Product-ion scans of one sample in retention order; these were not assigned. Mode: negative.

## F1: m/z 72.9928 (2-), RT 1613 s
51.0030 : 1; 52.3028 : 1; 56.3215 : 1; 58.6519 : 1; 59.5209 : 1; 60.0815 : 1; 61.0275 : 1; 72.9927 : 100; 87.8251 : 1.

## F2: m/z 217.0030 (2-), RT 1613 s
59.0133 : 100; 174.9926 : 42; 217.0031 : 10.

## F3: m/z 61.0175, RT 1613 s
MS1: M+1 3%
60.9881 : 8; 60.9926 : 3; 61.0176 : 100.

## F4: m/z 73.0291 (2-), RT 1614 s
50.2597 : 1; 54.7790 : 1; 56.6248 : 1; 64.1110 : 1; 66.0765 : 1; 73.0291 : 100.

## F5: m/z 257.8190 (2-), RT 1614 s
219.8455 : 52; 221.8426 : 100.

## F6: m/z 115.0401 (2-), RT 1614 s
58.9412 : 3; 59.0133 : 16; 70.2205 : 3; 71.0134 : 4; 71.0498 : 100; 71.6536 : 2; 73.0290 : 3; 73.0404 : 6; 74.3791 : 2; 97.0295 : 6; 98.0793 : 4; 102.5951 : 3; 103.7720 : 3; 115.0402 : 53; 119.2719 : 3; 128.0471 : 3.

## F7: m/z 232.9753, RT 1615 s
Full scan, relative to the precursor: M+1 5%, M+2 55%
59.0133 : 100; 188.9857 : 6.

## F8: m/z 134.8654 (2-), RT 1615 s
134.8655 : 100; 135.0450 : 3; 135.0504 : 1.

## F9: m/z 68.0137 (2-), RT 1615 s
50.0029 : 53; 65.9981 : 3; 68.0137 : 100.

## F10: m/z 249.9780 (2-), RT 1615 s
59.0133 : 14; 91.6318 : 2; 130.9437 : 100; 145.9672 : 55; 147.9465 : 27; 165.9570 : 65; 189.9571 : 19; 207.9675 : 17.

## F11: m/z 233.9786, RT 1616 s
59.0133 : 100; 60.0166 : 30; 189.9891 : 7.

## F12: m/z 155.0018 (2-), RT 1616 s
50.3074 : 35; 50.6886 : 30; 50.8536 : 37; 51.9431 : 31; 54.4195 : 37; 56.2541 : 34; 59.0133 : 72; 60.8864 : 36; 63.1100 : 33; 69.1463 : 39; 87.9842 : 38; 113.0608 : 51; 119.4836 : 44; 122.5085 : 47; 126.0754 : 44; 139.8924 : 100; 141.8364 : 44; 162.6911 : 41.

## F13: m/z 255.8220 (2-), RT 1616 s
217.8501 : 2; 219.8456 : 100.

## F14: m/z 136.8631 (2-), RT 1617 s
57.1774 : 1; 84.6494 : 1; 87.5328 : 1; 93.0345 : 4; 94.9805 : 1; 116.8727 : 1; 134.3707 : 1; 136.8629 : 100; 138.4813 : 1.

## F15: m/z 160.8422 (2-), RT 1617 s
160.8422 : 100; 160.8928 : 2; 160.9143 : 1.

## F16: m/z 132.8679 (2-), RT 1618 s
59.0132 : 1; 71.0134 : 9; 72.9927 : 2; 75.0084 : 1; 89.0243 : 2; 115.0037 : 24; 132.8680 : 100.

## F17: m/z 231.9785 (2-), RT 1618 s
59.0133 : 100; 187.9886 : 7.

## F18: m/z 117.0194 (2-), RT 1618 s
59.0133 : 5; 71.0499 : 3; 73.0291 : 100; 99.0088 : 10; 117.0194 : 29.

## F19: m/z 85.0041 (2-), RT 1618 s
56.7869 : 1; 57.9929 : 11; 64.8201 : 1; 74.7106 : 1; 85.0041 : 100; 86.8306 : 1; 87.4190 : 1; 91.1144 : 1; 97.3405 : 1.

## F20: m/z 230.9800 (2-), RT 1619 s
59.0133 : 100; 186.9902 : 7.

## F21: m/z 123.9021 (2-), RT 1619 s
61.8744 : 1; 62.9203 : 1; 68.0662 : 1; 87.6135 : 1; 97.1162 : 1; 112.8361 : 1; 123.9021 : 100.

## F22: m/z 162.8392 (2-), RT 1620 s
162.8392 : 100; 162.8935 : 2; 162.9164 : 1.

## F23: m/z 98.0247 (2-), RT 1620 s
50.8044 : 1; 51.1115 : 1; 60.3419 : 1; 61.0091 : 1; 71.8591 : 1; 75.8658 : 1; 83.2111 : 1; 85.0363 : 1; 88.5866 : 1; 89.0245 : 1; 89.4783 : 1; 93.0420 : 1; 94.2227 : 1; 96.3006 : 1; 98.0247 : 100; 106.4311 : 1; 110.4618 : 1.

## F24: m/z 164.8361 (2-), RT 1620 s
118.8994 : 1; 164.8362 : 100.

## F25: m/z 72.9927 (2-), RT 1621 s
50.4333 : 1; 59.6053 : 1; 61.7057 : 1; 63.6113 : 1; 66.8367 : 1; 72.9927 : 100.

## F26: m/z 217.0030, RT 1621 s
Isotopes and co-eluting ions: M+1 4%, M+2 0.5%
59.0133 : 100; 174.9925 : 40; 217.0030 : 8.

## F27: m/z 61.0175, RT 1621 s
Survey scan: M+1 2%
60.9880 : 6; 60.9925 : 3; 61.0176 : 100.

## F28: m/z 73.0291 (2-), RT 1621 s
50.2432 : 1; 55.4922 : 1; 60.0822 : 1; 60.5320 : 1; 68.7922 : 1; 73.0291 : 100; 78.0416 : 1; 82.3247 : 1; 83.7027 : 1; 87.2333 : 1.

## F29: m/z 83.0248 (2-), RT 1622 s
54.8333 : 4; 56.2700 : 4; 56.8036 : 5; 57.0511 : 5; 60.8838 : 4; 65.0140 : 9; 72.4483 : 5; 81.0343 : 6; 83.0249 : 100; 89.2500 : 5.

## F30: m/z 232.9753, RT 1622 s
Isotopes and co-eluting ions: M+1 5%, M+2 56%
59.0133 : 100; 188.9857 : 6.

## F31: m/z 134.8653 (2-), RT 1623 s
91.6335 : 1; 134.8654 : 100.

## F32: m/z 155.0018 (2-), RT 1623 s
50.8135 : 36; 58.1234 : 35; 59.0132 : 39; 83.4642 : 36; 85.8123 : 42; 86.6441 : 39; 123.3868 : 43; 139.8921 : 100; 164.3410 : 48.

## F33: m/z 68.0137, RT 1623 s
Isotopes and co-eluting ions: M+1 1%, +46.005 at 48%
50.0029 : 52; 65.9980 : 2; 68.0137 : 100.

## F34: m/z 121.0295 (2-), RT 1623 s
62.8540 : 1; 63.5347 : 1; 63.5536 : 1; 66.9505 : 1; 72.2876 : 1; 73.4495 : 1; 76.8553 : 1; 83.5507 : 1; 91.6322 : 2; 93.0344 : 5; 115.6288 : 1; 121.0296 : 100; 123.0463 : 1; 137.6964 : 1.

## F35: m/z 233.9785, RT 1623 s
59.0133 : 100; 60.0166 : 34; 189.9886 : 6.

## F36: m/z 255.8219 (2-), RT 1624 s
217.8504 : 2; 219.8456 : 100.

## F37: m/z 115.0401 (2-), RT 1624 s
59.0132 : 12; 63.6189 : 2; 71.0134 : 3; 71.0498 : 100; 73.0403 : 5; 73.7998 : 2; 84.0093 : 2; 97.0295 : 11; 99.5333 : 2; 110.8777 : 3; 111.2275 : 3; 115.0402 : 55; 134.9421 : 2.

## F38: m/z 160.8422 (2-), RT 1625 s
160.8423 : 100; 160.8928 : 2; 160.9144 : 1.

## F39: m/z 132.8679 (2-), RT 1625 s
71.0135 : 10; 72.9927 : 2; 75.0084 : 1; 76.9697 : 1; 89.0243 : 1; 115.0037 : 22; 132.8679 : 100.

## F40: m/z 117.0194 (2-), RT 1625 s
59.0133 : 5; 71.0498 : 3; 73.0291 : 100; 99.0088 : 11; 117.0194 : 29.

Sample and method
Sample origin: Mus musculus
MS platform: Thermo Exactive Plus Orbitrap
Sample: genotype: wild type; time: 9 h; material: bone marrow-derived macrophages; method: HILIC, negative mode; treatment: cystine starvation plus LPS; chromatography: HILIC; XBridge BEH Amide (150 x 2.1mm, 2.5um)
Dataset: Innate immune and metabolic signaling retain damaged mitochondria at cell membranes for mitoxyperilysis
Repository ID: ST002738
